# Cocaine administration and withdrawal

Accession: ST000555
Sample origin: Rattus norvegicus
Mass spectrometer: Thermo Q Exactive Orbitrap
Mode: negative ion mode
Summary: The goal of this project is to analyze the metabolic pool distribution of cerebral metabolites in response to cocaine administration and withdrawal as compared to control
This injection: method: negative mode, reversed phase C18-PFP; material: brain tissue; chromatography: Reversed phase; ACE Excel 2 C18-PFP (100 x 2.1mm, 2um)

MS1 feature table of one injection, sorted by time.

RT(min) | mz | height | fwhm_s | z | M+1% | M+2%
5.03 | 279.2 | 6.3e4 | 2 | 1 | 16 | -
5.05 | 243.2 | 2.3e6 | 2 | 1 | 17 | 1
5.07 | 221.2 | 1.9e6 | 2 | 1 | 15 | -
5.07 | 269.2 | 2.7e5 | 3 | 1 | 17 | -
5.07 | 197.2 | 1.4e5 | 2 | 1 | 14 | -
5.07 | 255.2 | 1.4e5 | 2 | 1 | 17 | -
5.08 | 277.2 | 4.9e5 | 2 | 1 | 15 | -
5.08 | 317.2 | 6.3e4 | 2 | - | - | -
5.09 | 249.1 | 2.3e5 | 2 | 1 | 18 | -
5.12 | 271.3 | 8.2e5 | 3 | 1 | 17 | 2
5.12 | 241.2 | 2.0e5 | 2 | 1 | 18 | -
5.13 | 317.2 | 2.5e5 | 2 | 1 | 22 | -
5.13 | 659.3 | 9.8e4 | 2 | 1 | 34 | -
5.14 | 295.3 | 2.0e5 | 3 | 1 | 18 | -
5.14 | 635.3 | 5.6e5 | 2 | 1 | 31 | 8
5.14 | 657.3 | 2.1e5 | 2 | 1 | 26 | -
5.15 | 267.2 | 5.8e4 | 2 | - | - | -
5.16 | 391.4 | 1.4e5 | 2 | 1 | 31 | -
5.16 | 247.1 | 1.0e7 | 2 | 1 | 16 | 2
5.16 | 223.2 | 2.5e6 | 2 | 1 | 16 | -
5.16 | 494.7 | 1.7e5 | 1 | - | - | -
5.16 | 292.9 | 8.6e4 | 2 | - | - | -
5.17 | 199.2 | 1.6e6 | 2 | 1 | 15 | 1
5.17 | 211.2 | 3.5e5 | 2 | 1 | 13 | -
5.18 | 297.3 | 7.5e5 | 2 | - | - | -
5.18 | 661.3 | 6.2e5 | 2 | 1 | 31 | 8
5.18 | 683.3 | 2.1e5 | 2 | 1 | 26 | -
5.18 | 330.3 | 8.9e4 | 1 | - | - | -
5.18 | 263.2 | 5.7e4 | 2 | 1 | 20 | -
5.19 | 285.2 | 1.2e5 | 2 | - | - | -
5.19 | 445.2 | 7.4e4 | 1 | 1 | 36 | -
5.20 | 397.2 | 9.7e4 | 2 | - | - | -
5.22 | 265.2 | 1.1e5 | 2 | 1 | 19 | -
5.22 | 261.3 | 8.1e4 | 2 | 1 | 19 | -
5.22 | 225.2 | 1.4e7 | 2 | 1 | 14 | 1
5.22 | 450.9 | 2.0e5 | 3 | 1 | 28 | -
5.22 | 398.8 | 1.9e5 | 6 | - | - | -
5.22 | 270.9 | 1.0e5 | 2 | 1 | 26 | -
5.22 | 286.3 | 8.8e4 | 2 | - | - | -
5.22 | 663.2 | 6.6e4 | 2 | 1 | 26 | -
